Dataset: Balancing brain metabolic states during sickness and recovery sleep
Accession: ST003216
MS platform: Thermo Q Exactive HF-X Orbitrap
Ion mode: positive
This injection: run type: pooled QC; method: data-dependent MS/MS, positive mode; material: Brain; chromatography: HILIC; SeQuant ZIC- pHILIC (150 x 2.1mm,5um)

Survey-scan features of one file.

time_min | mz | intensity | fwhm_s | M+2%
10.58 | 522.0081 | 3.9e5 | 7 | -
10.58 | 562.0103 | 3.4e5 | 8 | -
10.59 | 135.1014 | 2.6e6 | 12 | -
10.64 | 234.0769 | 4.0e5 | 36 | -
10.65 | 243.0738 | 1.3e6 | 10 | -
10.68 | 127.0388 | 1.6e6 | 8 | -
10.68 | 242.6417 | 1.5e6 | 10 | -
10.68 | 207.0051 | 9.6e5 | 6 | -
10.68 | 744.0816 | 7.6e5 | 8 | -
10.68 | 372.5443 | 5.3e5 | 6 | -
10.69 | 278.0631 | 3.2e6 | 7 | -
10.69 | 283.0185 | 2.4e6 | 6 | -
10.69 | 225.0156 | 1.9e6 | 6 | -
10.69 | 521.0659 | 1.1e6 | 6 | -
10.69 | 339.0138 | 3.6e5 | 6 | -
10.71 | 118.0861 | 7.1e6 | 10 | -
10.71 | 205.1181 | 3.9e5 | 7 | -
10.72 | 114.0661 | 3.5e6 | 91 | -
10.72 | 156.9906 | 7.0e5 | 36 | -
10.72 | 205.0024 | 5.3e5 | 5 | -
10.72 | 458.9821 | 3.9e5 | 7 | -
10.72 | 375.1141 | 3.2e5 | 9 | -
10.74 | 130.0498 | 7.1e6 | 42 | -
10.74 | 327.0794 | 5.3e6 | 3 | -
10.74 | 437.0003 | 2.6e6 | 7 | -
10.74 | 408.1607 | 1.5e6 | 4 | -
10.74 | 343.0533 | 1.0e6 | 3 | -
10.74 | 212.0892 | 5.6e5 | 11 | -
10.74 | 212.0901 | 3.7e5 | 4 | -
10.75 | 84.0443 | 4.1e6 | 4 | -
10.75 | 263.0870 | 2.1e6 | 7 | -
10.75 | 350.1552 | 1.2e6 | 6 | -
10.75 | 394.8909 | 6.7e5 | 3 | -
10.75 | 404.0248 | 4.4e5 | 6 | -
10.75 | 612.9639 | 4.0e5 | 3 | -
10.75 | 254.9481 | 3.9e5 | 8 | -
10.75 | 236.9377 | 3.8e5 | 10 | -
10.77 | 287.0869 | 1.8e6 | 6 | -
10.77 | 552.8440 | 1.5e6 | 3 | -
10.77 | 102.0549 | 1.2e6 | 7 | -
10.77 | 657.0246 | 7.0e5 | 3 | -
10.77 | 241.0815 | 6.4e5 | 7 | -
10.77 | 728.8070 | 6.1e5 | 3 | -
10.77 | 76.2730 | 5.7e5 | 6 | -
10.77 | 536.8842 | 5.6e5 | 3 | -
10.77 | 904.7707 | 4.8e5 | 3 | -
10.77 | 76.2737 | 4.4e5 | 6 | -
10.77 | 306.0947 | 4.1e5 | 6 | -
10.77 | 245.0765 | 3.5e5 | 7 | -
10.77 | 481.0611 | 3.3e5 | 5 | -
10.78 | 130.0498 | 7.1e6 | 6 | -
10.78 | 158.0447 | 5.4e5 | 9 | -
10.78 | 621.1920 | 4.7e5 | 8 | -
10.78 | 710.3625 | 4.3e5 | 13 | -
10.78 | 269.0763 | 4.2e5 | 6 | -
10.78 | 136.0393 | 3.6e5 | 8 | -
10.79 | 98.9840 | 5.3e6 | 9 | -
10.79 | 176.9888 | 3.8e6 | 6 | -
10.79 | 187.0001 | 1.3e6 | 6 | -
10.79 | 446.1188 | 3.4e5 | 76 | -
10.82 | 257.9774 | 1.2e6 | 11 | -
10.82 | 194.0059 | 8.0e5 | 8 | -
10.82 | 220.0019 | 6.3e5 | 15 | -
10.82 | 290.9436 | 6.0e5 | 13 | -
10.82 | 362.9633 | 3.9e5 | 4 | -
10.82 | 249.0715 | 3.9e5 | 6 | -
10.83 | 314.9435 | 1.8e6 | 21 | -
10.83 | 409.8520 | 1.6e6 | 10 | -
10.83 | 429.0881 | 5.5e5 | 7 | -
10.83 | 151.1116 | 4.6e5 | 9 | -
10.83 | 410.8498 | 4.5e5 | 13 | -
10.83 | 157.9884 | 3.8e5 | 37 | -
10.84 | 280.9934 | 3.3e6 | 20 | -
10.84 | 177.6573 | 2.1e6 | 6 | -
10.84 | 176.2889 | 1.9e6 | 7 | -
10.84 | 95.9965 | 1.8e6 | 5 | -
10.84 | 585.8158 | 1.6e6 | 8 | -
10.84 | 408.8544 | 1.2e6 | 12 | -
10.84 | 354.8698 | 1.0e6 | 7 | -
10.84 | 351.0155 | 9.8e5 | 7 | -
10.84 | 316.9390 | 9.3e5 | 12 | -
10.84 | 392.9146 | 8.8e5 | 12 | -
10.84 | 194.7855 | 7.4e5 | 5 | -
10.84 | 275.9126 | 5.2e5 | 15 | -
10.84 | 488.3939 | 4.4e5 | 30 | -
10.84 | 212.0698 | 4.1e5 | 50 | -
10.86 | 88.2322 | 6.1e6 | 12 | -
10.86 | 176.9643 | 2.8e6 | 9 | -
10.86 | 315.9414 | 2.3e6 | 17 | -
10.86 | 550.8680 | 2.1e6 | 12 | -
10.86 | 450.8785 | 1.3e6 | 7 | -
10.86 | 449.8807 | 1.1e6 | 13 | -
10.86 | 273.9172 | 9.8e5 | 15 | -
10.86 | 726.8315 | 6.8e5 | 7 | -
10.86 | 78.3165 | 4.6e5 | 12 | -
10.86 | 410.9458 | 4.2e5 | 18 | -
10.86 | 117.0909 | 3.9e5 | 8 | -
10.86 | 217.9717 | 3.8e5 | 18 | -
10.86 | 213.0941 | 3.7e5 | 13 | -
10.86 | 239.1724 | 3.2e5 | 18 | -
10.87 | 88.2331 | 4.4e6 | 13 | -
10.87 | 194.0183 | 2.8e6 | 9 | -
10.87 | 552.8563 | 2.1e6 | 14 | -
10.87 | 584.8183 | 1.5e6 | 9 | -
10.87 | 193.9897 | 1.2e6 | 11 | -
10.87 | 545.9250 | 1.2e6 | 9 | -
10.87 | 193.9854 | 8.7e5 | 9 | -
10.87 | 132.2228 | 7.6e5 | 12 | -
10.87 | 193.2135 | 7.3e5 | 9 | -
10.87 | 194.0077 | 6.7e5 | 5 | -
10.87 | 882.8302 | 6.5e5 | 10 | -
10.87 | 760.7817 | 4.9e5 | 13 | -
10.87 | 271.9599 | 3.6e5 | 9 | -
10.89 | 194.0030 | 3.4e6 | 15 | -
10.89 | 176.2869 | 1.7e6 | 13 | -
10.89 | 177.6593 | 1.6e6 | 13 | -
10.89 | 140.0107 | 1.6e6 | 15 | -
10.89 | 374.9042 | 1.3e6 | 10 | -
10.89 | 415.9306 | 1.2e6 | 14 | -
10.89 | 97.0049 | 7.4e5 | 12 | -
10.89 | 132.2244 | 7.0e5 | 9 | -
10.89 | 274.9147 | 6.1e5 | 13 | -
10.89 | 586.8138 | 5.3e5 | 10 | -
10.89 | 897.8523 | 4.6e5 | 10 | -
10.89 | 528.9996 | 4.3e5 | 10 | -
10.90 | 193.9761 | 2.8e6 | 9 | -
10.90 | 621.3176 | 1.5e6 | 9 | -
10.90 | 194.0127 | 6.4e5 | 12 | -
10.90 | 140.9495 | 4.5e5 | 11 | -
10.90 | 464.1429 | 3.8e5 | 27 | -
10.90 | 207.1239 | 3.6e5 | 18 | -
10.91 | 176.9664 | 7.1e6 | 10 | -
10.91 | 196.0019 | 5.1e6 | 18 | -
10.91 | 194.9817 | 3.5e6 | 14 | -
10.91 | 352.8833 | 2.3e6 | 6 | -
10.91 | 176.9624 | 2.1e6 | 5 | -
10.91 | 219.0009 | 1.6e6 | 20 | -
10.91 | 194.9946 | 1.5e6 | 18 | -
10.91 | 193.9818 | 7.9e5 | 6 | -
10.91 | 721.8883 | 7.3e5 | 9 | -
10.91 | 352.8947 | 6.7e5 | 7 | -
10.91 | 308.0807 | 5.3e5 | 8 | -
10.91 | 581.8097 | 5.1e5 | 13 | -
10.91 | 572.8152 | 5.1e5 | 12 | -
10.91 | 881.8293 | 4.9e5 | 15 | -
10.91 | 218.0240 | 3.8e5 | 12 | -
10.91 | 451.8758 | 3.7e5 | 6 | -
10.91 | 78.3171 | 3.6e5 | 10 | -
10.91 | 194.0101 | 3.6e5 | 9 | -
10.91 | 172.1160 | 3.4e5 | 31 | -
10.92 | 176.9909 | 7.1e6 | 6 | -
10.92 | 176.9770 | 4.4e6 | 12 | -
10.92 | 352.9902 | 2.8e6 | 16 | -
10.92 | 376.8927 | 2.6e6 | 22 | -
10.92 | 95.9966 | 2.2e6 | 8 | -
10.92 | 352.9516 | 1.9e6 | 11 | -
10.92 | 194.0044 | 1.7e6 | 12 | -
10.92 | 238.0377 | 9.2e5 | 6 | -
10.92 | 176.9561 | 9.1e5 | 9 | -
10.92 | 735.3567 | 5.4e5 | 6 | -
10.92 | 291.0819 | 4.9e5 | 9 | -
10.94 | 176.9747 | 6.3e6 | 16 | -
10.94 | 307.0828 | 5.5e6 | 8 | -
10.94 | 194.0204 | 2.6e6 | 9 | -
10.94 | 728.8206 | 9.4e5 | 8 | -
10.94 | 239.9669 | 7.2e5 | 19 | -
10.94 | 446.1192 | 5.5e5 | 5 | -
10.94 | 78.9939 | 3.6e5 | 16 | -
10.95 | 613.1586 | 1.2e6 | 7 | -
10.95 | 761.7794 | 6.2e5 | 10 | -
10.95 | 710.2194 | 5.8e5 | 6 | -
10.95 | 617.9462 | 5.3e5 | 5 | -
10.95 | 282.9910 | 5.0e5 | 16 | -
10.96 | 194.0018 | 2.6e6 | 12 | -
10.96 | 393.9195 | 8.9e5 | 18 | -
10.96 | 352.9928 | 7.1e5 | 9 | -
10.97 | 176.9527 | 6.0e6 | 8 | -
10.97 | 714.8928 | 6.8e5 | 5 | -
10.97 | 281.9942 | 4.8e5 | 14 | -
10.97 | 544.4566 | 4.3e5 | 8 | -
10.97 | 90.0550 | 4.0e5 | 7 | -
10.99 | 710.0761 | 1.6e6 | 6 | -
11.00 | 118.0861 | 7.1e6 | 23 | -
11.00 | 709.7902 | 1.3e6 | 9 | -
11.00 | 710.3624 | 1.1e6 | 4 | -
11.00 | 621.6936 | 6.6e5 | 13 | -
11.02 | 176.9675 | 6.7e6 | 4 | -
11.02 | 212.1005 | 4.8e5 | 15 | -
11.02 | 167.1065 | 3.3e5 | 14 | -
11.03 | 709.9337 | 1.3e6 | 4 | -
11.03 | 276.1956 | 6.3e5 | 299 | -
11.03 | 194.0133 | 3.5e5 | 13 | -
11.03 | 119.0855 | 3.3e5 | 7 | -
11.04 | 621.4431 | 9.8e5 | 26 | -
11.04 | 660.0563 | 3.5e5 | 9 | -
11.06 | 147.0763 | 4.4e6 | 3 | -
11.06 | 148.0603 | 2.1e6 | 3 | -
11.06 | 193.9935 | 1.7e6 | 12 | -
11.06 | 258.1098 | 7.4e5 | 7 | -
11.06 | 109.0760 | 7.0e5 | 12 | -
